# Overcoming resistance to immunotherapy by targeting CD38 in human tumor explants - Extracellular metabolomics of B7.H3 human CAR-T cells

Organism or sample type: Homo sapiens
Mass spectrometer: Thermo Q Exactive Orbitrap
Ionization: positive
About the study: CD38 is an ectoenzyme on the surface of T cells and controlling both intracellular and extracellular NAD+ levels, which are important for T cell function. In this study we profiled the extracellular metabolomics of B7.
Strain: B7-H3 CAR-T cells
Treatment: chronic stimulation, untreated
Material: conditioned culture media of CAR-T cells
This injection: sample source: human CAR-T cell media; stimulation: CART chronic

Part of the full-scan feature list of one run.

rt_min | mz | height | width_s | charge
0.08 | 124.087 | 8.2e6 | 5 | 1
0.87 | 171.113 | 4.0e6 | 44 | -
1.61 | 654.332 | 7.8e6 | 9 | 1
1.63 | 391.284 | 4.0e6 | 13 | 1
1.71 | 119.086 | 8.7e6 | 5 | -
1.73 | 376.259 | 3.7e6 | 16 | 1
1.74 | 393.286 | 8.9e6 | 16 | 1
1.76 | 119.086 | 9.8e6 | 10 | 1
1.78 | 415.212 | 1.1e8 | 15 | 1
1.78 | 432.238 | 6.2e7 | 15 | 1
1.78 | 409.179 | 1.1e7 | 12 | 1
1.78 | 536.213 | 4.5e6 | 15 | 1
1.78 | 281.138 | 4.3e6 | 16 | 1
1.78 | 437.194 | 3.9e6 | 14 | 1
1.80 | 149.060 | 5.3e7 | 14 | 1
1.80 | 150.063 | 5.4e6 | 14 | 1
1.82 | 315.123 | 1.5e7 | 13 | 1
1.82 | 332.149 | 1.2e7 | 14 | 1
1.84 | 218.139 | 7.4e6 | 9 | 1
1.88 | 163.075 | 4.1e6 | 17 | 1
1.90 | 367.132 | 1.5e7 | 8 | 1
1.92 | 369.079 | 4.9e6 | 8 | 1
1.94 | 438.169 | 5.1e6 | 18 | -
1.94 | 380.164 | 3.9e6 | 18 | 1
1.98 | 520.333 | 4.1e6 | 13 | 1
1.99 | 91.054 | 1.7e7 | 7 | 1
2.01 | 335.106 | 1.9e9 | 10 | 1
2.01 | 160.043 | 1.4e9 | 9 | 1
2.01 | 176.071 | 7.5e8 | 9 | 1
2.01 | 357.088 | 2.8e8 | 10 | 1
2.01 | 114.037 | 1.2e8 | 9 | 1
2.01 | 352.132 | 8.3e7 | 9 | 1
2.01 | 691.186 | 7.5e7 | 9 | 1
2.01 | 307.111 | 3.6e7 | 10 | 1
2.01 | 373.062 | 3.6e7 | 10 | 1
2.01 | 189.069 | 2.5e7 | 9 | 1
2.01 | 142.032 | 1.0e7 | 9 | -
2.01 | 161.042 | 9.1e6 | 10 | -
2.01 | 353.117 | 6.0e6 | 9 | -
2.01 | 476.307 | 5.3e6 | 11 | 1
2.01 | 686.231 | 3.8e6 | 10 | 1
2.01 | 398.115 | 3.8e6 | 14 | -
2.05 | 432.280 | 7.1e6 | 10 | 1
2.11 | 309.127 | 3.5e8 | 8 | 1
2.11 | 228.159 | 5.9e7 | 8 | 1
2.11 | 388.254 | 1.3e7 | 8 | 1
2.11 | 331.109 | 1.2e7 | 7 | 1
2.11 | 643.226 | 5.1e6 | 7 | 1
2.11 | 351.101 | 4.9e6 | 11 | -
2.15 | 344.228 | 1.7e7 | 8 | 1
2.15 | 427.153 | 1.3e7 | 7 | 1
2.15 | 167.118 | 7.2e6 | 7 | 1
2.17 | 249.135 | 3.1e7 | 8 | 1
2.17 | 198.113 | 1.1e7 | 9 | 1
2.19 | 300.202 | 1.9e7 | 6 | 1
2.19 | 283.175 | 1.2e7 | 6 | 1
2.19 | 197.129 | 7.5e6 | 8 | 1
2.19 | 250.107 | 6.8e6 | 6 | 1
2.19 | 190.119 | 4.1e6 | 7 | -
2.20 | 352.133 | 2.0e8 | 7 | 1
2.20 | 192.160 | 4.1e7 | 8 | 1
2.20 | 180.102 | 4.0e7 | 7 | 1
2.20 | 239.149 | 3.4e7 | 6 | 1
2.20 | 528.181 | 2.8e7 | 6 | 1
2.20 | 216.123 | 1.9e7 | 10 | 1
2.20 | 353.118 | 1.3e7 | 6 | 1
2.20 | 256.175 | 7.8e6 | 6 | -
2.20 | 550.163 | 7.0e6 | 7 | 1
2.20 | 374.115 | 6.3e6 | 6 | 1
2.20 | 374.171 | 4.6e6 | 7 | 1
2.20 | 281.095 | 4.4e6 | 6 | 1
2.20 | 202.086 | 3.9e6 | 7 | -
2.22 | 454.111 | 8.5e6 | 8 | 1
2.22 | 240.123 | 6.0e6 | 9 | 1
2.22 | 215.139 | 4.5e6 | 29 | -
2.22 | 247.119 | 4.4e6 | 13 | 1
2.30 | 212.095 | 1.7e7 | 29 | 1
2.32 | 184.061 | 1.2e7 | 14 | 1
2.34 | 195.123 | 2.3e7 | 15 | 1
2.36 | 239.066 | 2.8e7 | 22 | 1
2.36 | 515.170 | 7.5e6 | 46 | 1
2.38 | 139.123 | 7.7e6 | 13 | 1
2.40 | 213.087 | 4.5e6 | 16 | 1
2.42 | 114.091 | 1.3e7 | 12 | 1
2.42 | 178.086 | 1.1e7 | 21 | 1
2.42 | 141.066 | 5.9e6 | 14 | 1
2.43 | 167.082 | 8.6e7 | 16 | 1
2.43 | 214.107 | 5.6e6 | 16 | 1
2.45 | 169.134 | 9.9e7 | 15 | 1
2.49 | 160.076 | 5.5e7 | 13 | 1
2.53 | 181.026 | 9.2e6 | 10 | 1
2.53 | 172.133 | 5.1e6 | 25 | -
2.53 | 104.071 | 4.6e6 | 21 | 1
2.61 | 125.071 | 3.6e7 | 13 | 1
2.65 | 155.118 | 9.8e6 | 15 | -
2.69 | 194.081 | 2.8e7 | 24 | 1
2.71 | 151.097 | 1.4e7 | 14 | 1
2.71 | 183.077 | 4.1e6 | 17 | 1
2.72 | 124.063 | 9.0e6 | 12 | 1
2.72 | 185.092 | 8.3e6 | 30 | -
2.74 | 112.087 | 8.5e6 | 5 | -
2.74 | 171.077 | 7.0e6 | 14 | 1
2.74 | 124.087 | 6.8e6 | 14 | 1
2.74 | 98.071 | 6.6e6 | 5 | -
2.74 | 73.076 | 6.5e6 | 5 | -
2.74 | 137.082 | 4.6e6 | 5 | -
2.74 | 101.071 | 3.9e6 | 5 | -
2.74 | 140.082 | 3.9e6 | 5 | -
2.80 | 166.098 | 2.4e8 | 8 | -
2.80 | 156.066 | 7.3e7 | 12 | 1
2.80 | 169.097 | 3.8e6 | 28 | -
2.82 | 111.055 | 1.0e7 | 10 | 1
2.84 | 157.050 | 4.7e6 | 10 | -
2.84 | 154.098 | 4.3e6 | 20 | 1
2.86 | 166.098 | 2.6e8 | 10 | 1
2.86 | 149.071 | 3.0e7 | 19 | 1
2.86 | 190.098 | 1.6e7 | 19 | 1
2.86 | 137.071 | 4.1e6 | 30 | -
2.94 | 118.086 | 4.6e6 | 51 | -
2.96 | 102.055 | 2.5e7 | 10 | 1
2.98 | 155.082 | 3.1e7 | 28 | 1
2.98 | 83.060 | 6.6e6 | 21 | -
2.99 | 112.087 | 1.2e7 | 5 | -
2.99 | 137.082 | 4.8e6 | 5 | -
2.99 | 110.071 | 4.2e6 | 13 | -
3.01 | 243.098 | 9.7e7 | 14 | 1
3.01 | 79.021 | 3.1e7 | 10 | 1
3.01 | 134.081 | 2.2e7 | 14 | 1
3.01 | 97.076 | 5.1e6 | 5 | -
3.01 | 123.059 | 4.0e6 | 13 | -
3.03 | 124.052 | 4.6e6 | 12 | 1
3.05 | 123.055 | 6.6e8 | 12 | 1
3.07 | 125.071 | 1.1e7 | 13 | 1
3.09 | 166.098 | 1.4e8 | 6 | -
3.11 | 97.076 | 3.7e7 | 6 | 1
3.11 | 167.093 | 3.1e7 | 14 | 1
3.11 | 425.138 | 1.4e7 | 18 | 1
3.11 | 246.170 | 1.2e7 | 22 | 1
3.11 | 190.050 | 4.3e6 | 16 | 1
3.13 | 90.055 | 5.3e6 | 12 | 1
3.17 | 263.096 | 5.7e6 | 17 | -
3.19 | 166.098 | 1.6e8 | 16 | -
3.19 | 120.066 | 1.8e7 | 15 | 1
3.19 | 141.066 | 7.5e6 | 10 | 1
3.19 | 136.087 | 5.2e6 | 16 | 1
3.19 | 140.082 | 3.9e6 | 22 | 1
3.21 | 192.087 | 1.8e7 | 13 | 1
3.21 | 200.056 | 4.1e6 | 18 | -
3.22 | 113.071 | 6.1e6 | 6 | 1
3.24 | 355.064 | 1.2e8 | 16 | 1
3.26 | 184.108 | 5.7e6 | 16 | 1
3.28 | 113.071 | 7.9e6 | 8 | 1
3.28 | 212.103 | 6.7e6 | 24 | -
3.32 | 187.071 | 4.1e6 | 14 | 1
3.36 | 124.087 | 1.1e7 | 5 | -
3.36 | 98.071 | 3.7e6 | 5 | -
3.51 | 185.092 | 1.0e8 | 16 | 1
3.51 | 169.061 | 1.0e7 | 6 | -
3.51 | 207.074 | 4.7e6 | 14 | 1
3.53 | 127.081 | 3.7e6 | 8 | -
3.57 | 127.087 | 5.8e8 | 17 | 1
3.57 | 109.076 | 4.1e7 | 17 | -
3.57 | 169.061 | 1.1e7 | 8 | 1
3.59 | 202.071 | 1.3e7 | 15 | 1
3.59 | 184.061 | 8.3e6 | 13 | 1
3.61 | 134.060 | 4.8e6 | 5 | -
3.61 | 128.084 | 4.3e6 | 12 | 1
3.65 | 113.071 | 6.4e7 | 13 | 1
3.65 | 200.056 | 6.7e6 | 13 | 1
3.67 | 95.060 | 7.6e6 | 12 | 1
3.67 | 128.084 | 3.7e6 | 6 | 1
3.69 | 232.154 | 3.1e7 | 22 | -
3.71 | 199.080 | 3.9e6 | 14 | -
3.75 | 170.081 | 5.1e8 | 15 | 1
3.75 | 152.071 | 7.0e7 | 15 | 1
3.75 | 134.060 | 1.1e7 | 14 | 1
3.75 | 171.077 | 9.0e6 | 38 | -
3.75 | 347.141 | 6.2e6 | 14 | 1
3.75 | 111.055 | 3.9e6 | 15 | -
3.75 | 233.158 | 3.8e6 | 22 | 1
3.82 | 143.082 | 1.4e7 | 14 | 1
3.84 | 168.066 | 1.6e7 | 14 | 1
3.84 | 150.055 | 9.1e6 | 13 | 1
3.86 | 150.076 | 7.4e6 | 29 | 1
3.98 | 279.059 | 7.3e6 | 27 | 1
4.00 | 335.106 | 1.5e8 | 33 | 1
4.06 | 104.071 | 3.8e6 | 20 | -
4.07 | 172.061 | 2.2e8 | 17 | 1
4.07 | 154.050 | 1.1e7 | 17 | 1
4.07 | 215.103 | 5.8e6 | 35 | 1
4.07 | 215.139 | 4.9e6 | 27 | -
4.11 | 137.046 | 5.5e6 | 15 | 1
4.15 | 232.082 | 1.3e7 | 14 | 1
4.15 | 74.060 | 6.2e6 | 14 | -
4.15 | 251.077 | 4.5e6 | 15 | 1
4.19 | 257.077 | 5.5e7 | 30 | 1
4.19 | 112.051 | 5.1e6 | 10 | 1
4.21 | 180.087 | 1.4e8 | 30 | 1
4.21 | 130.050 | 5.5e6 | 5 | -
4.31 | 130.050 | 8.7e6 | 6 | 1
